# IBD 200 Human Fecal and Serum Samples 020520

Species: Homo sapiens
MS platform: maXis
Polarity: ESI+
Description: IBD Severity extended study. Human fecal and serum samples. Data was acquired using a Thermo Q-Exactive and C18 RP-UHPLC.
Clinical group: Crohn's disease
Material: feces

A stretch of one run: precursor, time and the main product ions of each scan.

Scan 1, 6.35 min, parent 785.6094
Peak m/z  int
-------------------
149.1279  2
195.1014  3
215.1780  3
243.2118  3
337.2530  3
339.2686  7
340.2685  2
355.2620  12
356.2658  4
357.2792  100
358.2829  26
373.2772  10
374.2774  3
375.2920  5

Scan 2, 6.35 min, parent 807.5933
Peak m/z  int
-------------------
351.1419  3
413.2665  91
414.2696  30
415.1990  4
415.2816  100
416.2843  26
433.2923  4

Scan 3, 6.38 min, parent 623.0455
Peak m/z  int
-------------------
269.9354  5
331.9526  10
351.9586  5
393.9690  15
413.9817  9
415.9720  13
455.9898  20
475.9916  22
477.9882  41
478.9842  7
540.0072  100
541.0081  15
558.0157  32
602.0232  6

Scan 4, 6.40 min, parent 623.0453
Peak m/z  int
-------------------
287.9455  5
331.9529  8
351.9611  6
353.9567  7
393.9704  18
413.9772  10
415.9718  8
455.9846  14
457.9830  6
475.9933  19
477.9889  30
540.0054  100
541.0088  12
558.0157  32

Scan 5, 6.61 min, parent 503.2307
Peak m/z  int
-------------------
109.0649  5
115.0750  5
322.1284  5
364.1722  14
365.1215  6
367.1674  9
382.1848  100
383.1868  28
384.1843  8
410.1793  7
441.2212  5
485.2139  15
486.2118  5
501.3558  6

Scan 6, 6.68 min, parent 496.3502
Peak m/z  int
-------------------
86.0970   8
104.1067  29
105.1112  3
124.9991  9
166.0611  3
184.0729  100
185.0746  8
313.2737  8
478.3331  3

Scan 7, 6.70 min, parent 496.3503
Peak m/z  int
-------------------
86.0965   11
104.1064  30
124.9988  6
184.0727  100
185.0775  5
313.2718  4
478.3268  3

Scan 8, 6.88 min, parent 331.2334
Peak m/z  int
-------------------
105.0697  44
107.0856  17
123.0423  47
133.1015  31
137.0584  21
175.1109  35
183.0796  18
193.1223  100
194.1250  21
201.0912  75
231.1372  28
257.1570  24
271.1674  27
313.2137  29

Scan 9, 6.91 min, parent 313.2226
Peak m/z  int
-------------------
91.0535   19
95.0851   25
105.0704  17
121.0637  18
123.0440  20
160.0522  41
161.0592  16
163.0756  17
175.0741  26
193.1212  47
201.0907  20
217.1222  100
231.1387  42
257.1528  43

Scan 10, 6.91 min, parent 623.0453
Peak m/z  int
-------------------
289.9428  9
331.9535  6
393.9681  12
413.9776  11
415.9720  8
455.9867  16
457.9829  6
475.9906  13
477.9890  36
540.0057  100
541.0089  6
558.0167  31

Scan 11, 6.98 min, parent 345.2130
Peak m/z  int
-------------------
91.0545   12
119.0844  32
123.0430  26
161.0577  15
187.0731  43
193.1213  100
194.1239  13
217.1208  25
229.1203  21
231.1372  25
243.1395  12
257.1540  19
299.2012  51
327.1939  23

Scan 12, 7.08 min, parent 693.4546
Peak m/z  int
-------------------
178.0851  85
691.3923  100

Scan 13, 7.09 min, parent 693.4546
Peak m/z  int
-------------------
137.0584  99
216.9226  94
266.0923  82
307.1456  100
425.2216  92

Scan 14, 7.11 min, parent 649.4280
Peak m/z  int
-------------------
137.0976  69
179.0692  48
181.0780  56
197.0725  100
209.9928  54
238.9734  49
351.1841  65

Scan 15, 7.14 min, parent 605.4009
Peak m/z  int
-------------------
123.0419  54
200.9528  64
234.1156  48
347.1966  48
521.2578  82
547.3479  47
547.3827  100

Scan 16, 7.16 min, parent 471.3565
Peak m/z  int
-------------------
109.1016  29
121.1009  49
135.1171  61
149.0960  62
161.1331  26
175.1503  39
189.1637  100
217.1587  53
235.1680  63
263.1642  36
317.2108  62
318.2184  29
425.3430  31
453.3384  30

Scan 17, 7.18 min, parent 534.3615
Peak m/z  int
-------------------
181.0904  5
493.3266  100
494.3320  39
495.3311  8
511.3394  29
512.3519  8
513.3537  10
531.2644  6

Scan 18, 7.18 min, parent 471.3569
Peak m/z  int
-------------------
95.0845   33
107.0848  46
121.1007  57
135.1170  67
149.0951  44
173.1315  31
175.1485  58
189.1635  71
217.1590  66
235.1703  78
271.2049  32
317.2110  100
407.3329  30
425.3405  42

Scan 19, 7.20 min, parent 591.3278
Peak m/z  int
-------------------
180.1007  35
181.1037  3
251.1275  2
299.1402  17
301.1543  100
302.1579  20
303.1319  3
303.1685  26
304.1823  3
305.1830  3
399.2943  2
464.2201  3
466.2326  8
467.2375  3

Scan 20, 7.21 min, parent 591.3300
Peak m/z  int
-------------------
180.1008  32
181.1057  9
214.0502  3
299.1338  10
301.1538  100
302.1576  20
303.1671  16
304.1736  4
466.2302  11
467.2363  4

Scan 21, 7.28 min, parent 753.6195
Peak m/z  int
-------------------
121.1031  5
135.1160  6
149.1308  12
163.1489  6
177.1640  6
181.1221  6
195.1376  9
223.1673  4
263.2011  8
323.2716  9
341.2849  11
359.2951  100
360.2971  28
361.2983  4

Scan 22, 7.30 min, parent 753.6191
Peak m/z  int
-------------------
135.1163  6
149.1320  8
163.1478  8
177.1636  6
195.1376  9
209.1527  5
249.1843  8
263.2002  6
323.2728  11
341.2838  17
342.2881  5
359.2941  100
360.2975  29
361.2994  5

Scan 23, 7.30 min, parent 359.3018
Peak m/z  int
-------------------
81.0701   42
93.0694   45
95.0848   56
107.0846  51
109.1000  34
119.0840  16
121.1010  67
123.1165  13
133.1003  30
135.1159  100
147.1165  17
149.1321  49
163.1467  25
189.1635  17

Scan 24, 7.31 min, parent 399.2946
Peak m/z  int
-------------------
81.0694   41
93.0690   48
95.0851   86
107.0849  58
109.1010  58
119.0855  28
121.1002  73
133.1010  31
135.1164  100
147.1163  30
149.1314  71
163.1463  39
177.1271  28
323.2734  30

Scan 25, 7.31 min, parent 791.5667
Peak m/z  int
-------------------
209.0825  4
359.2947  8
415.1927  4
415.2548  58
416.2562  14
417.2598  5
421.2650  5
433.2637  88
434.2671  23
435.2741  5
451.2733  100
452.2714  18
755.5341  4
789.4204  5

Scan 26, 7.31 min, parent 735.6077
Peak m/z  int
-------------------
121.1005  7
137.1325  7
149.1305  11
163.1469  11
169.1194  8
177.1620  14
181.1183  8
195.1395  8
217.1937  7
249.1837  17
323.2725  28
341.2801  15
359.2944  100
360.2972  23

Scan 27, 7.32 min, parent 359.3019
Peak m/z  int
-------------------
81.0695   63
91.0538   17
93.0692   51
95.0851   70
105.0689  26
107.0853  82
109.1009  62
119.0849  18
121.1000  71
133.1003  24
135.1161  100
147.1155  22
149.1317  61
163.1477  34

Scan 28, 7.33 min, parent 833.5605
Peak m/z  int
-------------------
80.9476   28
82.9436   7
123.0395  4
195.1003  4
253.1032  5
399.1620  4
399.2929  4
415.2473  4
457.2468  100
458.2490  20
459.2451  39
460.2436  15
793.5374  5
829.4736  5

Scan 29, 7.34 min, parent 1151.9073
Peak m/z  int
-------------------
359.2946  3
399.2857  100
400.2873  29
401.2991  5
775.5888  10

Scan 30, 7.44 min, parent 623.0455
Peak m/z  int
-------------------
289.9453  7
331.9548  7
353.9533  7
373.9694  5
393.9699  16
413.9766  10
415.9724  15
455.9874  15
457.9847  6
475.9921  20
477.9872  33
540.0075  100
541.0096  12
558.0189  33
